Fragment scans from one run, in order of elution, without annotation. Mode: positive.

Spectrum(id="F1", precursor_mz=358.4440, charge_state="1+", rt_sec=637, peakList={358.4445: 100, 357.4384: 25, 358.2860: 3, 358.3540: 1, 358.1485: 1})

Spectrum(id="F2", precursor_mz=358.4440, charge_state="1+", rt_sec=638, peakList={341.2015: 100, 298.3309: 72, 273.1357: 47, 289.2236: 36, 270.2720: 30, 300.2822: 28, 346.0152: 28, 140.1657: 19, 297.2089: 19, 299.2878: 18, 187.1075: 11, 172.9292: 9, 229.9879: 8, 290.3528: 8, 226.1460: 8, 323.2701: 8, 288.1313: 7, 117.0194: 7, 142.9294: 7, 332.1093: 7, 246.1761: 7, 168.8065: 7, 225.1826: 6, 96.1142: 6, 82.0454: 6, 317.1628: 6, 201.2011: 6, 188.9016: 5})

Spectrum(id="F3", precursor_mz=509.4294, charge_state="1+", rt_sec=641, peakList={356.2118: 100, 478.3133: 29, 154.0577: 23, 491.3239: 6, 357.2202: 5, 449.3077: 3, 123.0454: 2, 477.4437: 2, 451.1495: 2})

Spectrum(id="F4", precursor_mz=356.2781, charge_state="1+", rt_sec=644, peakList={123.0724: 100, 140.1273: 62, 339.3206: 21, 154.1146: 17, 185.1239: 13, 81.0834: 13, 338.2878: 13, 297.0058: 10, 199.0840: 9, 217.1718: 8, 267.9955: 8, 267.2061: 7, 229.1462: 7, 84.0762: 6, 310.3814: 6, 311.3488: 5, 200.0432: 4, 98.0738: 4, 250.0598: 3, 202.1098: 3, 152.1715: 3, 325.2368: 3, 79.0495: 3, 270.2557: 3, 314.3556: 2, 328.2777: 2, 194.9031: 2, 296.1501: 2})

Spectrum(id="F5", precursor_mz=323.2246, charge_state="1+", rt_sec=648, peakList={305.1944: 100, 306.1971: 66, 193.0220: 58, 239.0235: 38, 212.0935: 36, 252.2792: 35, 265.1368: 34, 281.0611: 33, 177.1649: 33, 169.1086: 33, 266.2100: 26, 119.1203: 26, 264.1913: 25, 168.1298: 24, 172.1600: 23, 291.2767: 19, 249.2513: 18, 223.2539: 17, 279.0676: 17, 296.3411: 17, 167.0297: 17, 164.8939: 14, 259.2928: 13, 99.1108: 13, 245.1092: 13, 263.0658: 12, 247.2732: 11, 224.2667: 11})

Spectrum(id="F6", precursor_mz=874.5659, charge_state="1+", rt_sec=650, peakList={857.5882: 100, 815.6961: 69, 856.7691: 54, 789.4365: 51, 601.4500: 46, 793.4064: 35, 590.3054: 34, 817.6198: 28, 792.2133: 27, 758.2379: 24, 756.6626: 24, 816.7503: 23, 844.4169: 23, 796.5386: 22, 814.4601: 20, 853.4725: 15, 806.3433: 14, 750.7843: 14, 461.1736: 12, 759.2526: 10, 705.4297: 10, 761.4197: 10, 838.7504: 10, 657.3962: 9, 643.5240: 9, 548.2509: 8, 727.4225: 8, 577.4902: 8})

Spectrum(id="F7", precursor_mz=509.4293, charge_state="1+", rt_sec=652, peakList={356.2688: 100, 154.0704: 28, 478.4570: 26, 357.3192: 6, 449.4427: 4, 479.5027: 4, 491.3726: 4, 451.2362: 3})

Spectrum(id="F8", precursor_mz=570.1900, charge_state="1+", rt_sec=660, peakList={520.9891: 100, 373.0104: 27, 371.0588: 11, 553.3078: 6, 552.6193: 5, 372.0753: 5, 521.6271: 3, 505.0095: 2})

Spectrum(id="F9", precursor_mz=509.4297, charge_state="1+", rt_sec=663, peakList={356.1846: 100, 154.0596: 32, 478.3362: 31, 357.2732: 4, 491.3241: 4, 492.3143: 3, 123.0045: 3, 479.3710: 3})

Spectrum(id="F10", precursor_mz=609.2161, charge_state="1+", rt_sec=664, peakList={591.4539: 100, 551.3441: 40, 549.2631: 34, 527.2925: 29, 592.4098: 27, 524.5586: 26, 393.2660: 20, 563.2136: 19, 590.5483: 17, 523.7657: 16, 550.5753: 15, 576.6215: 14, 491.1690: 12, 405.4151: 10, 493.0312: 10, 471.3425: 10, 268.3034: 10, 459.3295: 10, 552.3259: 9, 407.4513: 9, 573.9496: 8, 564.8441: 8, 375.4368: 7, 573.0049: 7, 315.2385: 7, 250.1880: 6, 607.3381: 6, 397.1387: 6})

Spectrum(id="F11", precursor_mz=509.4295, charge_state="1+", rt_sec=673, peakList={356.2013: 100, 153.9784: 27, 478.3875: 24, 491.3436: 5, 357.1971: 4, 123.0648: 4, 479.3657: 3, 449.2538: 3})

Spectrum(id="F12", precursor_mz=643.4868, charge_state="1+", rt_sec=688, peakList={341.2394: 100, 585.3203: 66, 625.3862: 60, 626.4708: 48, 569.2320: 45, 559.0032: 35, 583.4350: 33, 557.3184: 33, 628.4430: 33, 584.6175: 32, 339.1527: 31, 580.2414: 26, 586.4236: 25, 607.4995: 25, 377.2301: 24, 561.2383: 24, 527.9958: 22, 394.4298: 22, 545.5117: 20, 597.4912: 19, 506.9608: 18, 587.4319: 18, 558.1444: 17, 634.9200: 16, 330.7751: 14, 520.1470: 14, 343.0882: 14, 537.4926: 14})

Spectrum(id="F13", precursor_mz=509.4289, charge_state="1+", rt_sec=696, peakList={356.1873: 100, 154.0447: 32, 478.2869: 22, 357.2661: 6, 491.3081: 4, 449.3033: 4})

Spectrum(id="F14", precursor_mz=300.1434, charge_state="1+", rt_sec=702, peakList={283.3038: 100, 199.1841: 54, 81.0047: 49, 241.7520: 46, 215.0743: 34, 281.1831: 23, 264.0428: 21, 144.9279: 20, 257.0529: 9})

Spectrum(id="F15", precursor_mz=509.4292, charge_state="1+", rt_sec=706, peakList={356.2906: 100, 154.0894: 35, 478.3596: 27, 491.3749: 7, 357.3272: 4, 449.2044: 4, 123.1175: 3, 479.4000: 3, 492.3927: 2, 451.0397: 2})

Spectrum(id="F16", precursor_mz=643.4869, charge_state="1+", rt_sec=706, peakList={215.1280: 100, 184.0741: 65, 429.2490: 58, 586.3991: 54, 294.8134: 47, 240.1495: 45, 266.7515: 44, 480.6733: 40, 368.8091: 40})

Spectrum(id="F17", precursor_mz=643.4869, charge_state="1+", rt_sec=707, peakList={626.4178: 100, 585.2243: 93, 625.3365: 85, 557.1148: 57, 253.1292: 31, 599.3230: 30, 586.0961: 30, 583.5941: 27, 574.9568: 26, 558.8151: 23, 584.2170: 22, 561.2010: 19, 545.5013: 18, 401.1373: 18, 206.1519: 18, 303.0936: 17, 529.0504: 16, 209.0205: 16, 429.1413: 13, 597.9039: 13, 469.0641: 12, 377.1151: 12, 507.3080: 12, 563.5483: 12, 328.6737: 11, 255.1009: 11, 338.9413: 11, 183.9253: 10})

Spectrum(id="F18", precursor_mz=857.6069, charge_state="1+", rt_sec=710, peakList={799.4284: 100, 741.3539: 82, 775.3641: 80, 797.1778: 75, 772.0905: 71, 801.4542: 57, 814.3574: 43, 813.4674: 42, 772.8188: 42, 737.2966: 32, 785.5977: 25, 771.1032: 25, 616.2296: 24, 643.4107: 23, 782.3489: 21, 541.3784: 20, 839.5089: 20, 731.1392: 18, 683.4163: 16, 728.6747: 14, 797.9774: 14, 725.1785: 14, 752.2023: 14, 557.1829: 13, 429.2795: 13, 819.3182: 13, 800.2100: 13, 740.2728: 12})

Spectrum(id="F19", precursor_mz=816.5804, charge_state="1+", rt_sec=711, peakList={799.3328: 100, 541.2560: 56, 557.1572: 34, 327.1464: 33, 669.2204: 29, 687.2928: 14, 429.1292: 6, 651.3857: 5, 797.8740: 5, 559.3469: 5, 455.1562: 2})

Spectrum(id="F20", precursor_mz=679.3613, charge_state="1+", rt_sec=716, peakList={619.3933: 100, 662.4433: 77, 661.5449: 67, 621.5189: 67, 620.6871: 26, 594.0557: 23, 634.8774: 15, 671.1397: 12, 561.7492: 12, 541.3318: 12, 660.6778: 12, 565.2964: 11, 256.2413: 10, 538.4243: 10, 618.6151: 10, 595.1226: 10, 485.3768: 9, 184.1746: 9, 493.2805: 8, 597.4094: 8, 545.5579: 8, 322.3156: 6, 633.4073: 5, 543.3903: 5, 608.1866: 5, 577.4670: 5, 226.9417: 5, 641.2189: 5})

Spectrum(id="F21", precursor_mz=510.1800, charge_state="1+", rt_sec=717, peakList={237.0791: 100, 239.0755: 77, 238.0796: 33, 154.1586: 5, 356.2785: 4, 313.0945: 3, 311.0967: 2})

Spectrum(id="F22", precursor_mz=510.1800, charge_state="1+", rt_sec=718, peakList={461.0693: 100, 237.0386: 17, 239.0447: 17, 356.2389: 7, 460.2621: 6, 238.0520: 6, 154.0598: 3, 313.0948: 2, 478.3387: 2, 459.3656: 2})

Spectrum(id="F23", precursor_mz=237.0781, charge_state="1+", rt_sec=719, peakList={104.0460: 100, 218.2107: 18, 179.0591: 14, 138.0103: 14, 214.2545: 12, 141.0556: 10, 171.1602: 9, 135.1065: 7, 121.0858: 6, 159.1661: 6, 187.0883: 5, 190.2437: 5, 155.0717: 4, 156.0635: 4, 223.1505: 4, 97.0867: 3, 194.1395: 3})

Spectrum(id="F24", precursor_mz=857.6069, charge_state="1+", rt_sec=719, peakList={797.5277: 100, 839.4839: 75, 798.9985: 62, 741.2797: 38, 737.5995: 34, 800.0327: 31, 683.4014: 27, 827.4694: 26, 659.2761: 24, 541.5838: 20, 772.6260: 18, 825.4944: 18, 184.1624: 17, 327.2972: 16, 714.5485: 16, 736.6207: 15, 834.8613: 15, 679.6199: 14, 794.5159: 14, 716.4398: 13, 557.6375: 13, 655.5463: 12, 585.0904: 12, 429.3748: 12, 722.5190: 12, 668.2739: 11, 801.5884: 11, 712.3445: 11})

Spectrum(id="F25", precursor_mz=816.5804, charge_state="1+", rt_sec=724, peakList={327.2521: 100, 215.1273: 61, 111.0437: 28, 429.2474: 27, 129.0543: 24, 541.3717: 20, 101.0593: 11, 197.1168: 9, 184.0729: 4, 147.0649: 3, 557.2963: 3, 283.1898: 3, 343.1750: 2, 179.1062: 2})

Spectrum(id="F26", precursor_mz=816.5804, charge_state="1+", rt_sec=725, peakList={799.3380: 100, 541.2877: 48, 557.1636: 34, 327.1872: 30, 669.2332: 29, 687.3069: 14, 651.2686: 7, 429.1873: 6, 559.3047: 5, 797.7263: 4})

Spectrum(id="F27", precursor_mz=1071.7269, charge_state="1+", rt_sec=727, peakList={986.4979: 100, 1013.6876: 57, 1040.4274: 41, 755.6179: 40, 1035.6626: 34, 951.5610: 33, 930.3651: 33, 865.5992: 27, 989.3739: 17, 1049.9327: 17, 1050.8171: 16, 935.4530: 14, 327.1335: 14, 1063.8580: 13, 1011.3845: 12, 1014.3367: 11, 467.1996: 10, 949.6026: 10, 541.3555: 10, 894.0466: 10, 1052.0924: 9, 953.5960: 9, 1028.0853: 8, 901.6895: 8, 669.2012: 8, 967.0904: 7, 956.3736: 7, 857.8007: 7})

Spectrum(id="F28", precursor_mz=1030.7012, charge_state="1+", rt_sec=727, peakList={327.2525: 100, 215.1275: 88, 429.2479: 56, 541.3725: 34, 111.0438: 34, 129.0545: 29, 197.1172: 16, 101.0594: 13, 755.4927: 9, 643.3681: 8, 283.1900: 7, 411.2368: 7, 179.1065: 7, 557.2953: 6, 147.0650: 4, 343.1755: 4, 669.4193: 3, 539.2831: 3, 301.2007: 3, 325.1651: 2, 233.1383: 2})

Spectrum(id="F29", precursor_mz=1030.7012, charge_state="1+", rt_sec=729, peakList={755.4847: 100, 541.3353: 73, 771.4041: 55, 883.4609: 43, 1013.6677: 38, 327.2506: 31, 557.2726: 25, 429.2081: 20, 643.3338: 17, 865.6180: 16, 1012.9044: 12, 669.3632: 11, 773.3714: 8, 901.4805: 7, 753.3948: 6, 865.0088: 4, 559.3521: 3, 770.5159: 3, 651.4968: 3, 539.2179: 2, 343.1375: 2})

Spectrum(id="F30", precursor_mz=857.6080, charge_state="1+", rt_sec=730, peakList={797.3336: 100, 775.2574: 70, 799.2815: 62, 739.2720: 47, 773.1051: 41, 791.8695: 36, 798.4606: 34, 737.1716: 32, 772.1928: 32, 741.3812: 32, 814.3539: 30, 840.6937: 28, 813.4230: 28, 821.2335: 28, 759.4291: 27, 503.3109: 26, 698.7701: 24, 584.0129: 24, 687.3959: 22, 634.6100: 21, 721.5274: 20, 754.8066: 20, 811.9836: 19, 825.7518: 18, 645.5853: 18, 790.5829: 18, 697.3612: 18, 801.2662: 17})

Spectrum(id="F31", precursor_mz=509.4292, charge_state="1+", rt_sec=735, peakList={356.1819: 100, 154.1044: 28, 478.3943: 26, 460.0886: 7, 491.3751: 5, 357.2020: 3, 238.1035: 2, 123.0286: 2})

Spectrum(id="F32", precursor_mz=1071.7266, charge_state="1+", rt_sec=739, peakList={986.3981: 100, 987.2017: 82, 1012.4695: 37, 1035.4442: 33, 989.5149: 26, 1014.2976: 23, 955.4684: 20, 787.2231: 18, 954.2254: 18, 792.1331: 18, 950.4516: 17, 990.4027: 16, 1041.5669: 16, 1011.3452: 16, 755.4421: 14, 985.2871: 13, 953.4867: 13, 1013.3385: 11, 642.1241: 11, 855.0941: 11, 1053.2881: 10, 895.4713: 10, 883.4214: 10, 625.5782: 7, 1003.0526: 7, 1020.4354: 7, 367.4410: 6, 976.4209: 6})

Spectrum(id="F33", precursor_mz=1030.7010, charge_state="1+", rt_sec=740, peakList={327.2521: 100, 215.1273: 93, 429.2475: 58, 111.0437: 35, 541.3715: 32, 129.0543: 31, 101.0593: 15, 197.1169: 14, 755.4924: 10, 643.3660: 8, 283.1897: 8, 179.1061: 6, 411.2365: 6, 557.2930: 6, 343.1759: 4, 147.0649: 4, 539.2819: 3, 669.4200: 3, 301.1988: 2})

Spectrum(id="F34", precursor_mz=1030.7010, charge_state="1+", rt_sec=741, peakList={755.4014: 100, 541.2518: 70, 771.2642: 59, 1013.3984: 47, 327.1486: 42, 883.4468: 40, 557.2112: 26, 429.2211: 18, 643.3314: 17, 865.3941: 15, 773.4415: 8, 901.3642: 8, 669.4684: 8, 753.3176: 5, 651.3464: 4, 559.3116: 4, 882.3541: 4, 1014.0745: 3, 864.4376: 2, 771.9510: 2})

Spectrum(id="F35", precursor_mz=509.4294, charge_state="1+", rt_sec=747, peakList={356.2419: 100, 478.3169: 28, 154.0790: 26, 123.1376: 5, 479.4720: 4, 357.4065: 4, 491.3961: 4, 492.4120: 3, 460.1481: 3})

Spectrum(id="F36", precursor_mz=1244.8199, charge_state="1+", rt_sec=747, peakList={215.1274: 100, 327.2523: 81, 429.2476: 56, 111.0437: 40, 129.0543: 31, 541.3721: 27, 197.1171: 20, 101.0593: 16, 643.3684: 14, 283.1895: 13, 755.4941: 10, 557.2956: 8, 411.2368: 8, 179.1063: 7, 539.2847: 6, 147.0648: 5, 343.1747: 4, 753.4069: 3, 497.3109: 3, 301.2003: 3, 325.1628: 2})

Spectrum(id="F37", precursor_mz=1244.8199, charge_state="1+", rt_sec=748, peakList={969.5603: 100, 755.4334: 94, 541.3147: 53, 771.4103: 41, 985.5410: 40, 1097.5415: 39, 643.3340: 25, 1079.4777: 24, 327.2054: 24, 429.1697: 22, 883.5787: 22, 857.4931: 19, 557.2222: 17, 1227.7880: 14, 865.4894: 10, 967.4351: 7, 753.4402: 7, 1227.1177: 7, 987.5419: 6, 669.3857: 5, 1115.6084: 3, 839.4261: 3, 625.3389: 3, 984.8375: 2, 1080.1658: 2})

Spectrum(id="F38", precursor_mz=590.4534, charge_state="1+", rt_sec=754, peakList={573.3575: 100, 572.4867: 58, 184.1771: 9, 505.0182: 8, 522.3690: 7, 474.7841: 6, 133.1174: 6, 554.3644: 5, 185.0753: 5, 508.7768: 5, 489.3710: 4, 541.1844: 4, 532.9142: 4, 404.4400: 4, 544.6821: 4, 469.2443: 3, 382.8387: 3, 555.3948: 3, 545.9698: 3, 418.3748: 3, 309.1399: 3, 291.3518: 3, 444.8480: 3, 513.2991: 3, 506.0580: 3, 531.2083: 3, 403.3007: 2, 529.5602: 2})

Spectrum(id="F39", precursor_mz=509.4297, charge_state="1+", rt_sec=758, peakList={356.2467: 100, 478.3235: 32, 154.0631: 25, 123.0550: 5, 491.3173: 4, 357.1900: 4, 460.0107: 3, 492.4205: 3, 479.3079: 2, 449.2657: 2})

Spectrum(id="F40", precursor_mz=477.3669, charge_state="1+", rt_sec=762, peakList={460.3015: 100, 459.2714: 36, 419.1150: 18, 392.8766: 15, 468.3589: 7, 417.4022: 6, 356.4079: 6, 445.3770: 5, 436.1335: 5, 285.2703: 5, 409.3960: 4, 441.8026: 4, 400.9967: 4, 442.5268: 4, 313.3536: 3, 410.2936: 3, 440.9789: 3, 405.0348: 3, 394.9751: 3, 457.0036: 3, 141.0636: 3, 225.1826: 3, 299.1079: 2, 175.0813: 2, 394.0141: 2, 357.1251: 2, 163.9765: 2, 414.3888: 2})

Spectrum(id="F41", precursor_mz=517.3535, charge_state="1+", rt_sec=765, peakList={499.3716: 100, 331.1441: 34, 481.3653: 19, 391.1752: 16, 459.0282: 15, 485.3413: 9, 415.4115: 8, 475.1484: 8, 433.0257: 8, 467.2734: 7, 419.2844: 7, 457.1226: 7, 305.3565: 7, 431.8434: 6, 249.2623: 6, 500.2334: 5, 135.0447: 5, 487.3033: 5, 498.6089: 4, 235.1877: 4, 267.1442: 4, 349.0256: 4, 471.2333: 4, 251.1894: 4, 332.1082: 3, 175.1945: 3, 378.1935: 3, 449.4455: 3})

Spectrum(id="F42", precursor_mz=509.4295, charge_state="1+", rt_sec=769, peakList={356.2922: 100, 154.1012: 28, 478.4078: 28, 492.4113: 6, 357.2651: 6, 491.3281: 4, 479.4586: 3, 453.2827: 3, 123.0683: 2, 369.1728: 2})

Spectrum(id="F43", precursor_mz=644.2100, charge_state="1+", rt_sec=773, peakList={595.0215: 100, 357.1431: 32, 373.2197: 31, 447.1400: 29, 371.1260: 27, 609.1517: 15, 372.1281: 14, 355.0961: 14, 445.0439: 10, 356.2050: 10, 223.1091: 9, 578.9748: 7, 593.7393: 7, 225.0794: 6, 446.0498: 6, 592.8306: 4, 206.9078: 3, 626.6081: 3, 627.5380: 3})

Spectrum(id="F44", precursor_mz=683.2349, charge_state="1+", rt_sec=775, peakList={625.4774: 100, 623.4291: 54, 665.5338: 34, 624.7317: 22, 664.5739: 17, 601.4597: 16, 598.0714: 16, 666.5491: 16, 362.2668: 15, 264.7561: 10, 598.7377: 8, 657.6251: 8, 558.5096: 8, 230.2278: 7, 567.1828: 7, 585.3285: 7, 550.6773: 6, 413.3293: 5, 637.3427: 5, 562.6301: 5, 499.4695: 4, 238.8354: 4, 441.9247: 4, 567.8394: 4, 652.9166: 4, 410.4193: 4, 571.9656: 4, 505.4590: 4})

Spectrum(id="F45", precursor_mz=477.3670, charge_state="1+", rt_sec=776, peakList={460.3523: 100, 477.3728: 74, 418.9480: 69, 416.8966: 65, 154.0609: 26, 435.4616: 26, 457.9492: 26, 287.2075: 24, 391.6686: 22, 445.4801: 20, 418.2484: 18, 442.2854: 18, 357.2340: 17, 392.8535: 17, 337.1658: 15, 434.0224: 14, 221.2459: 14, 359.2245: 13, 335.1898: 13, 447.1544: 12, 441.3023: 12, 240.1057: 11, 444.3355: 10, 250.9774: 10, 403.0359: 10, 419.8005: 10, 361.0003: 10, 343.1811: 8})

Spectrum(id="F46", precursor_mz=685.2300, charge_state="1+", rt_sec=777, peakList={627.5230: 100, 668.6132: 74, 667.6133: 55, 625.3382: 38, 626.4173: 28, 600.5629: 27, 599.4432: 15, 603.4090: 15, 430.1475: 14, 666.7993: 12, 653.4351: 12, 471.4529: 10, 639.0732: 10, 573.1186: 9, 352.3163: 9, 593.4784: 9, 569.3088: 9, 650.7891: 8, 510.4789: 8, 540.8617: 8, 642.1320: 8, 403.3875: 8, 521.9396: 8, 649.4496: 8, 628.1794: 8, 607.6234: 7, 648.4359: 6, 585.3439: 6})

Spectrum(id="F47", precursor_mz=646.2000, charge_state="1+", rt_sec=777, peakList={597.0447: 100, 629.4622: 64, 611.1367: 45, 372.7495: 30, 373.7977: 24, 225.0096: 21, 357.1003: 20, 628.3786: 15, 447.0678: 15, 449.0919: 12, 561.3554: 11, 374.8861: 10, 448.0941: 9, 585.5491: 9, 627.4354: 9, 355.0009: 8, 610.0182: 8, 342.1338: 7, 341.2862: 7, 588.1393: 7, 581.3696: 6, 358.0977: 5, 594.8350: 5, 596.1823: 5, 295.1630: 5, 356.1645: 5, 564.1673: 5, 215.1663: 4})

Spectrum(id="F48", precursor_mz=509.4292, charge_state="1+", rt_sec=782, peakList={356.2043: 100, 154.0289: 29, 478.3256: 25, 492.3763: 9, 479.2857: 7, 491.3377: 4, 357.3269: 4, 451.1387: 3, 467.2766: 2, 449.1053: 2, 123.0318: 2})

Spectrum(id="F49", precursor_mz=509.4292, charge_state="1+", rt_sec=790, peakList={356.2515: 100, 478.3682: 34, 154.0901: 31, 492.4380: 12, 357.2692: 6, 479.3947: 5, 491.3464: 5, 123.0627: 4, 449.2621: 3})

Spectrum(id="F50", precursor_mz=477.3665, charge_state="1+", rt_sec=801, peakList={459.5599: 100, 337.2529: 77, 460.3667: 65, 468.6684: 46, 376.3586: 31, 469.5086: 27, 421.3003: 24, 257.2560: 21, 446.0211: 20, 417.3448: 19, 419.2737: 19, 251.2887: 18, 255.2600: 15, 392.0126: 15, 357.2261: 15, 227.1900: 14, 436.6894: 13, 305.1842: 12, 392.8720: 12, 403.3769: 12, 358.2165: 10, 401.2756: 10, 351.0959: 9, 169.1662: 9, 397.2101: 8, 359.0528: 8, 363.9220: 8, 411.0244: 7})

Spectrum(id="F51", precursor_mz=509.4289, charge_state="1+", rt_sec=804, peakList={356.2402: 100, 478.2946: 33, 154.0685: 26, 491.2114: 4, 492.4972: 4, 123.0659: 4, 357.3765: 3, 451.2379: 3, 479.3859: 2, 449.0991: 2})

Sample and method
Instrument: LTQ Velos ETD
Run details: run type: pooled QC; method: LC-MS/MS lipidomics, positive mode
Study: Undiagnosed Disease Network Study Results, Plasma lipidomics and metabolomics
